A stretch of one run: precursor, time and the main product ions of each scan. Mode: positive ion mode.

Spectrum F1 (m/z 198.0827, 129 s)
145.015 (16)
145.050 (12)
154.059 (91)
161.010 (8)
167.020 (8)
167.067 (12)
174.982 (18)
176.069 (179)
176.106 (8)
181.043 (8)
190.052 (14)
193.039 (8)
198.083 (999)

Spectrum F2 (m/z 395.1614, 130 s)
110.071 (26)
114.097 (37)
163.026 (25)
189.051 (31)
207.063 (71)
209.085 (44)
219.056 (34)
231.096 (44)
237.060 (30)
263.072 (28)
281.092 (51)
307.101 (39)
308.105 (53)
317.137 (55)
333.121 (16)
351.142 (28)
352.141 (36)
374.898 (25)
377.323 (48)
393.179 (55)
395.165 (999)

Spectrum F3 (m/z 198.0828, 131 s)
100.991 (11)
126.044 (10)
128.045 (10)
132.045 (18)
139.050 (18)
141.059 (10)
154.057 (95)
167.064 (11)
175.025 (11)
176.070 (221)
177.069 (16)
189.045 (44)
193.051 (13)
198.083 (999)

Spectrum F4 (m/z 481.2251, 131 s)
122.061 (11)
133.050 (10)
185.082 (13)
199.089 (15)
219.087 (8)
257.098 (11)
284.977 (11)
325.878 (9)
325.971 (17)
326.130 (15)
332.820 (15)
336.039 (10)
350.892 (11)
386.854 (13)
394.095 (9)
395.262 (9)
427.915 (10)
435.112 (11)
442.839 (11)
450.195 (16)
458.089 (10)
481.225 (999)

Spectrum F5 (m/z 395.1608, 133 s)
219.052 (33)
223.997 (46)
237.065 (40)
251.080 (25)
263.075 (43)
276.041 (28)
289.090 (54)
302.100 (42)
307.103 (72)
329.880 (35)
335.164 (25)
337.117 (49)
348.191 (31)
352.138 (30)
354.077 (26)
354.962 (34)
358.967 (33)
368.361 (53)
372.875 (34)
377.129 (38)
393.175 (141)
395.166 (999)

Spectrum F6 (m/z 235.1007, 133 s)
98.036 (28)
107.049 (21)
154.057 (30)
157.017 (29)
160.056 (93)
163.026 (27)
182.070 (8)
189.044 (29)
191.075 (57)
193.037 (27)
204.084 (29)
208.055 (25)
208.984 (17)
211.965 (20)
213.089 (90)
216.160 (20)
223.025 (21)
235.102 (999)

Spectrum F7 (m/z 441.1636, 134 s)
263.081 (89)
307.106 (76)
351.136 (101)
395.158 (999)
396.165 (221)
397.158 (43)

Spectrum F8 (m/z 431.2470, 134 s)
89.058 (161)
101.058 (161)
133.087 (55)
145.088 (117)
151.096 (81)
163.096 (49)
173.073 (40)
189.113 (129)
207.123 (45)
207.182 (38)
219.123 (44)
225.134 (60)
251.149 (46)
259.122 (40)
269.161 (41)
351.143 (49)
351.210 (43)
383.201 (65)
395.156 (132)
396.170 (42)
412.229 (65)
431.249 (999)

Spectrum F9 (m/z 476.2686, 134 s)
97.028 (179)
133.092 (198)
153.052 (129)
171.065 (388)
176.082 (120)
185.078 (166)
195.122 (219)
197.078 (152)
215.093 (208)
215.158 (126)
229.103 (123)
239.152 (141)
243.034 (136)
249.093 (293)
259.116 (582)
260.119 (155)
303.146 (319)
304.152 (127)
427.217 (999)
427.267 (153)
428.223 (189)
446.857 (127)

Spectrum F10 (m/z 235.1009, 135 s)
116.034 (17)
138.038 (16)
139.070 (19)
145.022 (19)
160.057 (65)
163.028 (15)
169.065 (28)
175.033 (9)
181.147 (18)
182.071 (156)
193.042 (8)
198.925 (13)
200.097 (7)
204.084 (51)
207.054 (17)
212.915 (14)
213.090 (81)
216.939 (19)
218.939 (11)
221.087 (16)
226.109 (20)
235.101 (999)

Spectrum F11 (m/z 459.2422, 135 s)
89.056 (79)
111.051 (101)
127.040 (63)
133.085 (334)
141.055 (268)
151.095 (157)
153.056 (241)
171.064 (213)
195.123 (193)
196.130 (95)
197.086 (65)
215.092 (332)
216.093 (62)
229.104 (244)
259.118 (999)
260.123 (135)
303.144 (571)
304.149 (239)
321.158 (92)
348.182 (80)
427.217 (293)
456.240 (85)

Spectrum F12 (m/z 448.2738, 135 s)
163.094 (42)
219.121 (52)
379.191 (232)
380.197 (66)
402.178 (58)
431.249 (999)
432.257 (217)
433.258 (103)

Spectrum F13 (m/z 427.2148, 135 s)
127.039 (342)
134.042 (376)
171.060 (330)
175.085 (379)
190.095 (305)
198.085 (774)
213.133 (308)
215.095 (870)
216.096 (296)
217.106 (524)
233.082 (481)
235.037 (321)
249.100 (583)
254.866 (268)
259.119 (999)
303.144 (574)
303.185 (299)
304.142 (367)
314.857 (336)
342.321 (364)
372.142 (290)
374.917 (296)

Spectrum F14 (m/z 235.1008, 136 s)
111.022 (21)
123.117 (10)
124.994 (14)
151.039 (19)
160.055 (89)
163.025 (20)
167.068 (74)
175.027 (20)
176.074 (24)
182.070 (229)
189.080 (27)
194.949 (25)
204.084 (73)
205.041 (15)
207.048 (10)
209.071 (14)
212.060 (15)
213.089 (56)
219.057 (34)
222.073 (20)
235.103 (999)

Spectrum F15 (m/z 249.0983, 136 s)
108.031 (29)
109.030 (24)
120.089 (34)
143.038 (26)
144.044 (24)
145.052 (25)
146.061 (27)
160.057 (30)
163.024 (57)
168.050 (30)
170.118 (27)
189.038 (38)
191.076 (26)
203.074 (32)
205.062 (44)
211.077 (53)
221.074 (24)
227.085 (27)
229.102 (30)
230.997 (26)
233.083 (116)
249.099 (999)

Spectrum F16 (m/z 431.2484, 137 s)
97.026 (33)
101.058 (35)
119.068 (32)
145.085 (107)
157.092 (28)
163.097 (75)
189.112 (45)
192.074 (48)
207.121 (93)
208.162 (27)
223.059 (28)
250.103 (37)
251.152 (35)
278.126 (28)
281.163 (32)
281.914 (28)
356.942 (34)
369.207 (39)
377.080 (40)
383.185 (35)
387.222 (30)
431.250 (999)

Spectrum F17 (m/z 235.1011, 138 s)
110.029 (30)
119.031 (33)
123.041 (22)
132.039 (28)
138.042 (34)
145.019 (27)
145.048 (48)
154.059 (82)
157.014 (29)
160.057 (296)
162.052 (50)
165.815 (24)
167.063 (27)
182.070 (291)
189.073 (29)
192.071 (21)
204.082 (166)
209.950 (19)
213.083 (29)
215.945 (25)
219.054 (26)
235.102 (999)

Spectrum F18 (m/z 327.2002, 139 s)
89.060 (188)
114.054 (45)
133.087 (634)
146.026 (104)
150.083 (90)
151.105 (54)
173.011 (95)
176.037 (27)
177.114 (251)
212.923 (91)
233.084 (67)
234.075 (57)
239.150 (52)
284.178 (86)
293.143 (57)
309.910 (62)
323.866 (96)
327.205 (999)

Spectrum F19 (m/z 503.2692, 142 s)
109.028 (112)
125.061 (80)
133.086 (216)
151.096 (98)
153.054 (332)
171.064 (127)
177.111 (72)
185.083 (109)
195.122 (221)
197.079 (112)
215.092 (464)
229.109 (100)
241.106 (128)
259.119 (823)
260.119 (158)
273.136 (80)
303.143 (999)
304.147 (172)
347.168 (495)
348.174 (90)
471.247 (367)
472.246 (138)

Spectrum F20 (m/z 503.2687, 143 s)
133.087 (71)
141.053 (51)
151.098 (54)
153.055 (231)
171.064 (62)
177.111 (64)
185.079 (47)
195.124 (140)
197.081 (89)
215.091 (363)
216.090 (53)
229.107 (77)
239.150 (45)
241.108 (107)
259.119 (548)
285.128 (56)
303.144 (999)
304.148 (169)
321.151 (65)
347.169 (511)
348.178 (61)
471.244 (302)

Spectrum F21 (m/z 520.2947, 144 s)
133.087 (173)
153.056 (203)
171.066 (110)
195.122 (356)
197.079 (167)
215.094 (180)
229.105 (90)
239.149 (100)
259.116 (640)
271.110 (170)
285.132 (77)
303.145 (999)
304.147 (306)
347.170 (742)
348.175 (206)
391.192 (90)
471.243 (788)
472.246 (206)
498.488 (77)
504.272 (74)
507.503 (141)
520.295 (77)

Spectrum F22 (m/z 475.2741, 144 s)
89.061 (60)
95.051 (25)
101.060 (77)
133.086 (166)
141.053 (25)
145.082 (48)
153.102 (27)
163.099 (33)
189.111 (53)
207.125 (129)
225.156 (30)
238.138 (27)
263.145 (58)
281.161 (26)
296.053 (33)
303.107 (25)
313.186 (44)
348.170 (48)
389.044 (40)
431.256 (46)
439.186 (47)
475.274 (999)

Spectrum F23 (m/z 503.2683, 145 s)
109.031 (71)
133.086 (113)
151.097 (126)
153.054 (252)
171.064 (98)
173.080 (109)
195.123 (201)
196.120 (77)
197.081 (95)
215.092 (285)
216.092 (79)
241.111 (114)
259.118 (523)
260.116 (90)
261.137 (75)
303.144 (999)
304.147 (267)
347.170 (350)
348.178 (111)
391.198 (68)
435.215 (63)
471.250 (184)

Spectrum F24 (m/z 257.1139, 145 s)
137.053 (18)
140.038 (24)
145.018 (21)
145.056 (21)
154.057 (17)
160.057 (98)
167.064 (54)
168.069 (19)
182.070 (265)
189.078 (98)
198.083 (17)
204.083 (221)
207.053 (17)
208.140 (22)
211.094 (21)
213.092 (24)
219.063 (19)
226.097 (18)
235.104 (69)
236.106 (23)
237.061 (17)
257.114 (999)

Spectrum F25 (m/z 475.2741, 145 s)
89.062 (53)
99.040 (34)
101.060 (90)
107.070 (45)
133.086 (272)
145.086 (92)
151.094 (69)
163.095 (93)
189.112 (46)
207.124 (42)
225.129 (66)
251.149 (41)
269.176 (46)
286.131 (33)
295.168 (37)
313.186 (47)
333.861 (35)
407.836 (42)
424.427 (35)
431.248 (68)
443.001 (39)
475.276 (999)

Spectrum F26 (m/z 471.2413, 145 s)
135.044 (112)
151.099 (107)
152.096 (56)
153.090 (57)
195.124 (97)
215.088 (120)
229.106 (62)
230.102 (62)
239.940 (83)
243.021 (61)
259.087 (59)
259.121 (188)
274.946 (68)
303.139 (57)
321.165 (87)
347.171 (241)
377.959 (70)
396.809 (58)
410.839 (55)
453.916 (78)
468.251 (999)
469.253 (382)

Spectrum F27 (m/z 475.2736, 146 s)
133.086 (150)
145.083 (215)
146.089 (80)
165.064 (132)
177.110 (78)
181.044 (87)
189.111 (93)
215.085 (113)
225.128 (85)
252.156 (83)
252.874 (105)
269.157 (79)
308.176 (78)
344.190 (78)
391.193 (78)
422.334 (96)
428.237 (80)
436.271 (82)
442.245 (115)
455.213 (121)
456.836 (80)
475.270 (999)

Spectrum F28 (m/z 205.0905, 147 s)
106.035 (8)
144.996 (32)
152.944 (14)
161.066 (129)
163.041 (27)
168.925 (20)
180.139 (27)
181.048 (25)
183.078 (128)
184.078 (46)
185.979 (23)
188.970 (17)
189.049 (25)
205.091 (999)

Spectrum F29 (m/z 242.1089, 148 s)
119.011 (8)
123.081 (7)
145.019 (8)
146.059 (9)
154.054 (12)
158.021 (8)
167.066 (37)
174.075 (24)
176.071 (23)
177.073 (18)
189.046 (15)
189.079 (23)
198.083 (73)
201.091 (7)
207.054 (44)
219.053 (23)
220.096 (169)
221.095 (10)
225.072 (8)
233.075 (15)
237.063 (26)
242.109 (999)

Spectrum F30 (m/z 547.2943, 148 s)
133.087 (123)
141.055 (111)
153.054 (353)
177.114 (198)
185.081 (111)
195.122 (161)
197.081 (110)
215.090 (362)
229.105 (121)
239.149 (109)
241.105 (95)
259.118 (633)
260.120 (93)
273.132 (148)
293.123 (159)
303.145 (999)
304.148 (132)
347.170 (603)
348.171 (110)
391.199 (162)
515.274 (556)
516.275 (124)

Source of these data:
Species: Homo sapiens
Instrument: maXis
Material: facial skin swab
Clinical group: healthy
Method: C18 reverse phase, ESI positive, maXis
Extract: ethanol-water 1:1
Study: Shiseido skin samples
Tags: skin, beauty products
Accession: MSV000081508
